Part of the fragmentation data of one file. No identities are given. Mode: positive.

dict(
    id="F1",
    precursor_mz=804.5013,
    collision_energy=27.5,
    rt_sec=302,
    mass_to_charge=np.array([184.0731, 69.1919]),
    rel_int=np.array([999, 325])
)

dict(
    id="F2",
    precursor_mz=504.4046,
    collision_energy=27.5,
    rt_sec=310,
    mass_to_charge=np.array([461.2632, 443.2527, 341.3044, 504.4023, 85.0283, 120.9661, 462.2674, 195.0029, 145.9978]),
    rel_int=np.array([999, 345, 261, 158, 140, 118, 93, 85, 56])
)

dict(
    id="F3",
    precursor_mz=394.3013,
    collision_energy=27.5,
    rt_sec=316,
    mass_to_charge=np.array([394.3008]),
    rel_int=np.array([999])
)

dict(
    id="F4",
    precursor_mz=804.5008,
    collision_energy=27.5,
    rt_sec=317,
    mass_to_charge=np.array([184.0732, 68.9901]),
    rel_int=np.array([999, 274])
)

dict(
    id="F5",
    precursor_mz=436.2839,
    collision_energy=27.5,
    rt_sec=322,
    mass_to_charge=np.array([436.2820]),
    rel_int=np.array([999])
)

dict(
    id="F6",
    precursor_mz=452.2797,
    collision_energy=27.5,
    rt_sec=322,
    mass_to_charge=np.array([68.8331]),
    rel_int=np.array([999])
)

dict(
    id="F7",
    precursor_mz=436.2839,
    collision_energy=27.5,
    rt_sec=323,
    mass_to_charge=np.array([436.2838]),
    rel_int=np.array([999])
)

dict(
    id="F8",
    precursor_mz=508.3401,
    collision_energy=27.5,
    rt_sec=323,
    mass_to_charge=np.array([104.1068, 68.9296]),
    rel_int=np.array([999, 196])
)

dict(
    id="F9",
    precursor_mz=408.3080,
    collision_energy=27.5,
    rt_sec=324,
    mass_to_charge=np.array([81.0185, 250.1774, 94.0261, 68.9493]),
    rel_int=np.array([999, 758, 416, 415])
)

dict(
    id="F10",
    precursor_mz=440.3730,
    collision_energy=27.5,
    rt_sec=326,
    mass_to_charge=np.array([99.0439, 440.3752, 85.0284, 184.0732, 69.0044]),
    rel_int=np.array([999, 679, 576, 417, 287])
)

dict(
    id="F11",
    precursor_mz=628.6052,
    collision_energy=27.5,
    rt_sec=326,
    mass_to_charge=np.array([242.2839, 243.2878]),
    rel_int=np.array([999, 772])
)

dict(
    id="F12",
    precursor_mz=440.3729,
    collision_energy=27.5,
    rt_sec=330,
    mass_to_charge=np.array([184.0733, 85.0283, 440.3745, 99.0438, 104.1068, 69.0423, 381.2986]),
    rel_int=np.array([999, 962, 866, 847, 789, 336, 316])
)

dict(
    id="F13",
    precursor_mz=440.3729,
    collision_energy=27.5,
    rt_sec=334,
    mass_to_charge=np.array([85.0283, 104.1068, 184.0731, 99.0440, 440.3741, 381.2978]),
    rel_int=np.array([999, 869, 861, 695, 651, 373])
)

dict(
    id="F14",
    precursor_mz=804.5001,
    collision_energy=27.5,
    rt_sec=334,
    mass_to_charge=np.array([184.0731, 98.3433]),
    rel_int=np.array([999, 390])
)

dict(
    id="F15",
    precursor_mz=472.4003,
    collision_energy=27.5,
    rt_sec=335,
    mass_to_charge=np.array([472.3981, 85.0283, 69.0320]),
    rel_int=np.array([999, 940, 588])
)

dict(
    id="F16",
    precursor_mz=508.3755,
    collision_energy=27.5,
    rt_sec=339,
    mass_to_charge=np.array([104.1068]),
    rel_int=np.array([999])
)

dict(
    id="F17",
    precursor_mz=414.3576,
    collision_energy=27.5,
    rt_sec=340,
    mass_to_charge=np.array([119.0854, 414.3542]),
    rel_int=np.array([999, 136])
)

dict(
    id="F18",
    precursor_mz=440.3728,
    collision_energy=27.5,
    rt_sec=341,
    mass_to_charge=np.array([85.0283, 184.0732, 104.1068, 440.3736, 68.9456, 381.3003, 69.0047]),
    rel_int=np.array([999, 948, 927, 644, 483, 470, 448])
)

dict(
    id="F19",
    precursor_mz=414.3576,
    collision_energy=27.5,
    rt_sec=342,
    mass_to_charge=np.array([119.0854, 414.3545]),
    rel_int=np.array([999, 124])
)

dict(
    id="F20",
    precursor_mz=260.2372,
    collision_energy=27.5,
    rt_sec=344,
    mass_to_charge=np.array([260.2369, 260.2944, 260.1805]),
    rel_int=np.array([999, 6, 6])
)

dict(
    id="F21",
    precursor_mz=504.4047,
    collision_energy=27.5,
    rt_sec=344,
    mass_to_charge=np.array([461.2630, 443.2529, 341.3042, 85.0282, 504.4042, 120.9659, 195.0027, 164.9206]),
    rel_int=np.array([999, 315, 213, 112, 106, 100, 97, 81])
)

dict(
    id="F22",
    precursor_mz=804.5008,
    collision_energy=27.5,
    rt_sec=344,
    mass_to_charge=np.array([184.0730, 98.3455]),
    rel_int=np.array([999, 247])
)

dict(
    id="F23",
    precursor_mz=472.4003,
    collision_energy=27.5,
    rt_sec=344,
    mass_to_charge=np.array([85.0284, 472.3971]),
    rel_int=np.array([999, 749])
)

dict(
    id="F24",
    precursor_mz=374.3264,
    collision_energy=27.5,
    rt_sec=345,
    mass_to_charge=np.array([374.3628]),
    rel_int=np.array([999])
)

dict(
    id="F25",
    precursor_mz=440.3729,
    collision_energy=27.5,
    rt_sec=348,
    mass_to_charge=np.array([99.0439, 184.0731, 104.1069, 440.3755, 85.0283, 69.0879]),
    rel_int=np.array([999, 770, 681, 558, 533, 421])
)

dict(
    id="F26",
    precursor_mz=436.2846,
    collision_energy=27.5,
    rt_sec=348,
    mass_to_charge=np.array([436.2831]),
    rel_int=np.array([999])
)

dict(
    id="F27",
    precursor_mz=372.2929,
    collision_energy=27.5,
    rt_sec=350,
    mass_to_charge=np.array([372.2909, 85.0284, 89.0595, 91.0571]),
    rel_int=np.array([999, 650, 605, 555])
)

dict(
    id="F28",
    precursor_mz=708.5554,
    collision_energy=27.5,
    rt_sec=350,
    mass_to_charge=np.array([242.2840, 184.0733]),
    rel_int=np.array([999, 281])
)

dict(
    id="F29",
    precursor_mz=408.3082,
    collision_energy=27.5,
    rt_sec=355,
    mass_to_charge=np.array([81.0184, 250.1773, 98.3441, 94.0262]),
    rel_int=np.array([999, 687, 279, 271])
)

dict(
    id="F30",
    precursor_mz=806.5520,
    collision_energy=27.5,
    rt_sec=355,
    mass_to_charge=np.array([184.0732, 86.0962, 98.3446]),
    rel_int=np.array([999, 173, 114])
)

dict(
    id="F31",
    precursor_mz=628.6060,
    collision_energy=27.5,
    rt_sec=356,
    mass_to_charge=np.array([242.2837, 355.0681, 243.2872, 223.0644, 91.0571]),
    rel_int=np.array([999, 663, 654, 458, 351])
)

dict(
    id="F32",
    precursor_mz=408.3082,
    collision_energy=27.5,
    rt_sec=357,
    mass_to_charge=np.array([81.0185]),
    rel_int=np.array([999])
)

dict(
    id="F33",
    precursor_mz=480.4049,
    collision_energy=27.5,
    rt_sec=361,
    mass_to_charge=np.array([85.0283, 480.4039, 68.9935, 98.3451]),
    rel_int=np.array([999, 868, 425, 377])
)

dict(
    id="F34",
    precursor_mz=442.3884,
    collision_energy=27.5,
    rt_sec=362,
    mass_to_charge=np.array([85.0283, 442.3892, 68.9738, 98.3444]),
    rel_int=np.array([999, 877, 394, 379])
)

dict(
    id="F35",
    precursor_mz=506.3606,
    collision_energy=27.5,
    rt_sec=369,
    mass_to_charge=np.array([506.3592, 86.0962]),
    rel_int=np.array([999, 519])
)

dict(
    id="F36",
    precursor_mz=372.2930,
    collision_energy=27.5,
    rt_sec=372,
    mass_to_charge=np.array([372.2921, 85.0284, 89.0594, 91.0572, 68.9579]),
    rel_int=np.array([999, 705, 599, 553, 541])
)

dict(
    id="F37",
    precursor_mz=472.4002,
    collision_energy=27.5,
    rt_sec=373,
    mass_to_charge=np.array([85.0282, 472.3988]),
    rel_int=np.array([999, 691])
)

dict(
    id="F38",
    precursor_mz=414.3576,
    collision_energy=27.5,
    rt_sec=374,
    mass_to_charge=np.array([119.0854, 414.3578]),
    rel_int=np.array([999, 304])
)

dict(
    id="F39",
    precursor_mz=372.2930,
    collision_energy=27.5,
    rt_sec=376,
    mass_to_charge=np.array([104.0706]),
    rel_int=np.array([999])
)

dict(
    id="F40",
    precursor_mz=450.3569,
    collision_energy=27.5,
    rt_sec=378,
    mass_to_charge=np.array([60.0810, 149.0234, 59.0607, 60.0557]),
    rel_int=np.array([999, 144, 117, 108])
)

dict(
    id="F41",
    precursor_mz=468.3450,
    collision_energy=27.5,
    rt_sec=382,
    mass_to_charge=np.array([89.0595, 68.9487]),
    rel_int=np.array([999, 951])
)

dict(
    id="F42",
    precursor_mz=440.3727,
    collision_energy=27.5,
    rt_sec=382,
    mass_to_charge=np.array([184.0731, 85.0283, 104.1068, 440.3757]),
    rel_int=np.array([999, 881, 732, 501])
)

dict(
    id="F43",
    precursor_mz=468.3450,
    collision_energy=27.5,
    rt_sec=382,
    mass_to_charge=np.array([69.1205, 62.0601]),
    rel_int=np.array([999, 930])
)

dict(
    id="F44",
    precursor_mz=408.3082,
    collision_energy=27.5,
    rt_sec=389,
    mass_to_charge=np.array([81.0184, 250.1780]),
    rel_int=np.array([999, 922])
)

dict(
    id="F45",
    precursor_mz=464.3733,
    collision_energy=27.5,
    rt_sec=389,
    mass_to_charge=np.array([74.0963, 69.1319]),
    rel_int=np.array([999, 61])
)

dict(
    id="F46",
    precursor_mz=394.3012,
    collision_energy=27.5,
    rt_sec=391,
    mass_to_charge=np.array([394.3005, 69.0109]),
    rel_int=np.array([999, 155])
)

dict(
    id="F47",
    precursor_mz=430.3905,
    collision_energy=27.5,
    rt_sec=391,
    mass_to_charge=np.array([60.0809, 85.0282]),
    rel_int=np.array([999, 750])
)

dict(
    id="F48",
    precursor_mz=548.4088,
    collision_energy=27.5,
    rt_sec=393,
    mass_to_charge=np.array([69.0921]),
    rel_int=np.array([999])
)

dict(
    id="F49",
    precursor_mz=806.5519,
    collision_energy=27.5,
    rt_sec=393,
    mass_to_charge=np.array([184.0732, 86.0962]),
    rel_int=np.array([999, 232])
)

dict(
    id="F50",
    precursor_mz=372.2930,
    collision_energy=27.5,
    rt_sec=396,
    mass_to_charge=np.array([89.0595, 372.2940]),
    rel_int=np.array([999, 934])
)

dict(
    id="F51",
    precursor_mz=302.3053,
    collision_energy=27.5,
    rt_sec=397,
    mass_to_charge=np.array([302.3049, 240.2683]),
    rel_int=np.array([999, 186])
)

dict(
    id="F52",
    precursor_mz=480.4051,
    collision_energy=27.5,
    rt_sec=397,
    mass_to_charge=np.array([85.0283, 480.4017]),
    rel_int=np.array([999, 979])
)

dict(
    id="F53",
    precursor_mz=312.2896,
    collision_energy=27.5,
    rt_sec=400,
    mass_to_charge=np.array([312.2890, 102.0548, 57.0700]),
    rel_int=np.array([999, 254, 121])
)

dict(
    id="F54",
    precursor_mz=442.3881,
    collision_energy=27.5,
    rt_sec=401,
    mass_to_charge=np.array([85.0283, 442.3890, 59.0604, 68.9144]),
    rel_int=np.array([999, 791, 457, 431])
)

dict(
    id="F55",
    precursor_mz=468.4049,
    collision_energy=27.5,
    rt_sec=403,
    mass_to_charge=np.array([468.4047, 254.2839, 89.0595, 69.0380, 68.9989]),
    rel_int=np.array([999, 365, 266, 256, 255])
)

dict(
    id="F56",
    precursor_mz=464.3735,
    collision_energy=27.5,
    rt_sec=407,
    mass_to_charge=np.array([74.0963, 98.3443]),
    rel_int=np.array([999, 334])
)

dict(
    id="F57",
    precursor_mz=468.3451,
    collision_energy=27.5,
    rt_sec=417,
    mass_to_charge=np.array([89.0596]),
    rel_int=np.array([999])
)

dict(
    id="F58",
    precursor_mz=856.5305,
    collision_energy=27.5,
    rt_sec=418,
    mass_to_charge=np.array([184.0732, 86.0963]),
    rel_int=np.array([999, 167])
)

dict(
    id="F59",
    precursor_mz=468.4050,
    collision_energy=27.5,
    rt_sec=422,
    mass_to_charge=np.array([468.4049, 62.0602, 89.0595, 69.0690, 254.2844]),
    rel_int=np.array([999, 294, 261, 261, 247])
)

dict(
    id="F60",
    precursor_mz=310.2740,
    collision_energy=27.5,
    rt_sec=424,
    mass_to_charge=np.array([95.0853, 87.0439]),
    rel_int=np.array([999, 854])
)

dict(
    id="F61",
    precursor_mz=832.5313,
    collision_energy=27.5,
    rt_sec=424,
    mass_to_charge=np.array([184.0733, 86.0964, 68.9689]),
    rel_int=np.array([999, 188, 145])
)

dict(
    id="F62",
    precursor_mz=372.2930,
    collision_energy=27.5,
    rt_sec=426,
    mass_to_charge=np.array([89.0594, 129.0544, 372.2931, 133.0856, 147.0651, 111.0439, 104.0704, 88.0755]),
    rel_int=np.array([999, 913, 788, 664, 654, 642, 633, 631])
)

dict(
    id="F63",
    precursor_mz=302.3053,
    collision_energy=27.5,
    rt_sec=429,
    mass_to_charge=np.array([302.3049, 240.2680, 83.0854]),
    rel_int=np.array([999, 207, 122])
)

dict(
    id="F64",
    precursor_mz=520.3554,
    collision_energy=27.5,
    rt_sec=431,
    mass_to_charge=np.array([377.1867, 68.9776]),
    rel_int=np.array([999, 877])
)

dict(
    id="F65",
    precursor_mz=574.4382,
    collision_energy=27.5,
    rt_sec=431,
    mass_to_charge=np.array([102.1276, 98.3433]),
    rel_int=np.array([999, 55])
)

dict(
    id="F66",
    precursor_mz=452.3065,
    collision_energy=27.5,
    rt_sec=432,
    mass_to_charge=np.array([262.2529]),
    rel_int=np.array([999])
)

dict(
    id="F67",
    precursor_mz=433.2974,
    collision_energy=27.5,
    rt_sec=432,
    mass_to_charge=np.array([418.2735, 419.2769]),
    rel_int=np.array([999, 118])
)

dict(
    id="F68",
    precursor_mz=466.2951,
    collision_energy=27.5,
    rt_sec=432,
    mass_to_charge=np.array([466.2965, 98.3441]),
    rel_int=np.array([999, 419])
)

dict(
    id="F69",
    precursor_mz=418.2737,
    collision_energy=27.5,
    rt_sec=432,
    mass_to_charge=np.array([418.2735, 361.2035]),
    rel_int=np.array([999, 28])
)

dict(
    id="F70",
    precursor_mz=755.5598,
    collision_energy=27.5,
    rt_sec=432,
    mass_to_charge=np.array([184.0733, 98.3442]),
    rel_int=np.array([999, 775])
)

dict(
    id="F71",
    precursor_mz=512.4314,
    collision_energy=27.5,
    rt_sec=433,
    mass_to_charge=np.array([74.0963, 89.0596, 98.3442]),
    rel_int=np.array([999, 461, 419])
)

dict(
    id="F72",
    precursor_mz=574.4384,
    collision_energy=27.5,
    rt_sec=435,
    mass_to_charge=np.array([116.1431]),
    rel_int=np.array([999])
)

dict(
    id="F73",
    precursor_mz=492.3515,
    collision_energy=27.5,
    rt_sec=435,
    mass_to_charge=np.array([102.1276]),
    rel_int=np.array([999])
)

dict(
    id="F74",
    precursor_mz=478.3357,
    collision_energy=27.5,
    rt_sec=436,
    mass_to_charge=np.array([68.9932]),
    rel_int=np.array([999])
)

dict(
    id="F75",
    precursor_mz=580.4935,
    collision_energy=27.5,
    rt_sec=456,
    mass_to_charge=np.array([184.0732, 102.1275, 86.0962, 68.9919]),
    rel_int=np.array([999, 185, 149, 109])
)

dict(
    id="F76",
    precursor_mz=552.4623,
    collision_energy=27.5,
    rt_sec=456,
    mass_to_charge=np.array([74.0963, 184.0732, 69.1262]),
    rel_int=np.array([999, 870, 378])
)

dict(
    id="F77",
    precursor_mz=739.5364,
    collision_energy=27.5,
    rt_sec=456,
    mass_to_charge=np.array([184.0732, 126.0219, 98.3445]),
    rel_int=np.array([999, 782, 697])
)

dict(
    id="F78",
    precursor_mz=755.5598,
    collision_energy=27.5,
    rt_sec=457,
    mass_to_charge=np.array([126.0217, 59.0605, 184.0732, 480.2760]),
    rel_int=np.array([999, 460, 455, 431])
)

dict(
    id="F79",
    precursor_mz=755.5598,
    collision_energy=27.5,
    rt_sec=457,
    mass_to_charge=np.array([126.0217, 98.3455]),
    rel_int=np.array([999, 468])
)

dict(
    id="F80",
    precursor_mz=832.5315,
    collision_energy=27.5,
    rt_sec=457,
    mass_to_charge=np.array([184.0732, 86.0962, 341.3043, 69.0161]),
    rel_int=np.array([999, 188, 131, 122])
)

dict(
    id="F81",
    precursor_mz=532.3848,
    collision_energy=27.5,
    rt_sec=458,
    mass_to_charge=np.array([107.9667, 192.9442, 69.1342, 277.9212]),
    rel_int=np.array([999, 214, 203, 188])
)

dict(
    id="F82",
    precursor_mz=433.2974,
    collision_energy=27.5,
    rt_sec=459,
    mass_to_charge=np.array([418.2735, 419.2769]),
    rel_int=np.array([999, 106])
)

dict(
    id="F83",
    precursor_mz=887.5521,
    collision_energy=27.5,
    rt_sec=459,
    mass_to_charge=np.array([387.2797, 386.2766, 184.0732, 68.8993, 385.2731]),
    rel_int=np.array([999, 917, 778, 767, 694])
)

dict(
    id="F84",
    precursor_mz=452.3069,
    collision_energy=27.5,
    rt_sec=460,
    mass_to_charge=np.array([452.2786]),
    rel_int=np.array([999])
)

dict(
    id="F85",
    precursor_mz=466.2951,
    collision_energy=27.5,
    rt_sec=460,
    mass_to_charge=np.array([466.2951]),
    rel_int=np.array([999])
)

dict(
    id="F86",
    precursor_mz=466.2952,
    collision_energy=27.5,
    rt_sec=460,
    mass_to_charge=np.array([360.2310]),
    rel_int=np.array([999])
)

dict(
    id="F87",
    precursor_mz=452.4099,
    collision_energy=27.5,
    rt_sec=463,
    mass_to_charge=np.array([262.2534, 89.0596]),
    rel_int=np.array([999, 756])
)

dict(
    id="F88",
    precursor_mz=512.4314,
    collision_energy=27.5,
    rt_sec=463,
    mass_to_charge=np.array([74.0963, 89.0595]),
    rel_int=np.array([999, 466])
)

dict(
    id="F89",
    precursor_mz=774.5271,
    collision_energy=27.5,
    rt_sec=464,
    mass_to_charge=np.array([184.0732, 86.0963, 69.0920, 199.0966, 124.9996]),
    rel_int=np.array([999, 199, 75, 73, 72])
)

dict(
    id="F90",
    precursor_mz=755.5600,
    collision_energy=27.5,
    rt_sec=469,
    mass_to_charge=np.array([126.0217]),
    rel_int=np.array([999])
)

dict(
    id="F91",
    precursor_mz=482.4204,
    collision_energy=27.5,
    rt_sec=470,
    mass_to_charge=np.array([85.0283, 482.4204, 89.0596, 133.0856]),
    rel_int=np.array([999, 936, 560, 412])
)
